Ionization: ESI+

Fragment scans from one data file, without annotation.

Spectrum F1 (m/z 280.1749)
 ProductMz     I(rel)
---------------------
    52.079         62
    67.055         75
    69.015        999
    80.945        206
   116.966        420
   144.962        113
   145.947         60
   149.024         69
   150.027         69
   193.988         67
   194.117        828
   194.148        111
   195.104         79
   195.123         71
   195.912        195
   195.997        199
   196.045        721
   213.921         68
   224.932         64
   226.892         69

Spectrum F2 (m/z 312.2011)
 ProductMz     I(rel)
---------------------
    59.050         47
    64.076         36
    69.893         34
    89.060         65
   114.091         31
   135.949         31
   169.192         35
   193.990         40
   194.117        670
   195.087        999
   195.104        192
   195.912        112
   195.995         50
   196.045        399
   213.923         51
   274.879         71

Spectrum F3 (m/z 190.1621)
 ProductMz     I(rel)
---------------------
    63.943         42
    75.026        462
    79.949         78
    80.945        875
    93.037        514
    98.956        251
   115.970         99
   116.966        999
   117.929         73
   119.944         28
   120.084         42
   126.961         10
   138.986         74
   139.982        824
   144.961        140
   147.939         22
   154.969         41
   166.981         78
   167.977        864
   173.919        126
   190.162        153

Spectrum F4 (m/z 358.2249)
 ProductMz     I(rel)
---------------------
    67.978         30
    69.938        194
    74.009         31
    77.005        341
    89.059         33
    95.016        999
    96.993         30
   105.905         27
   145.067        330
   147.047        307
   189.094        669
   193.931         30
   194.117        410
   195.087        672
   195.911        111
   195.995         32
   196.045        263
   196.092         38
   223.971         27
   264.741         26
   293.911         24
   348.978         25

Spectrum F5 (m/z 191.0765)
 ProductMz     I(rel)
---------------------
    62.982         18
    80.948         88
    84.081         58
   122.924         18
   173.030         43
   191.077        999

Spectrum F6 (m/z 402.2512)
 ProductMz     I(rel)
---------------------
    61.065         71
    77.006        373
    95.016        999
   106.143         67
   131.863         62
   145.068        755
   147.047        159
   189.095         88
   194.117        104
   195.105        136
   196.044         86
   202.106         90
   277.851         67
   278.265         69

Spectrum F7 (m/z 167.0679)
 ProductMz     I(rel)
---------------------
    55.018         11
    63.943         18
    67.054         13
    70.054         31
    78.950         14
    79.054         17
    79.949        130
    80.945        961
    81.070         14
    91.054         14
    93.070         21
    98.955        296
   107.049         34
   107.085         14
   111.044         13
   111.081         11
   114.970         61
   115.970        166
   116.966        999
   121.065         18
   138.986         32
   139.075         80
   139.982        609
   143.965         20
   144.961        252
   154.969         16
   167.068         14

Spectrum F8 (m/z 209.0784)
 ProductMz     I(rel)
---------------------
    55.018         32
    67.055         25
    78.950         35
    79.054         45
    79.949         69
    80.945        371
    83.049         30
    89.963         18
    91.054         31
    93.070         45
    95.049         22
    98.956        154
   107.049         40
   107.085         25
   114.971         43
   115.970        160
   116.966        999
   121.064        110
   126.951         30
   135.080        117
   139.982         40
   142.965         22
   143.965        107
   144.961        658
   149.060         24
   163.076         28
   167.071         23
   167.977         95
   185.928         22
   196.091         38
   203.938         41
   209.078        126

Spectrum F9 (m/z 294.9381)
 ProductMz     I(rel)
---------------------
    70.087         29
    90.977        999
   158.964        178

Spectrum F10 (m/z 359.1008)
 ProductMz     I(rel)
---------------------
    54.979        863
    66.983        957
   217.036        999
   336.383        748

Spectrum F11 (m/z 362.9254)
 ProductMz     I(rel)
---------------------
    68.958         91
    69.552         32
    90.977        999
   158.964        220

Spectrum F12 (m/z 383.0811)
 ProductMz     I(rel)
---------------------
    69.080        999
    83.049        183
   193.204         70
   207.817         81
   246.745         63
   259.891         85
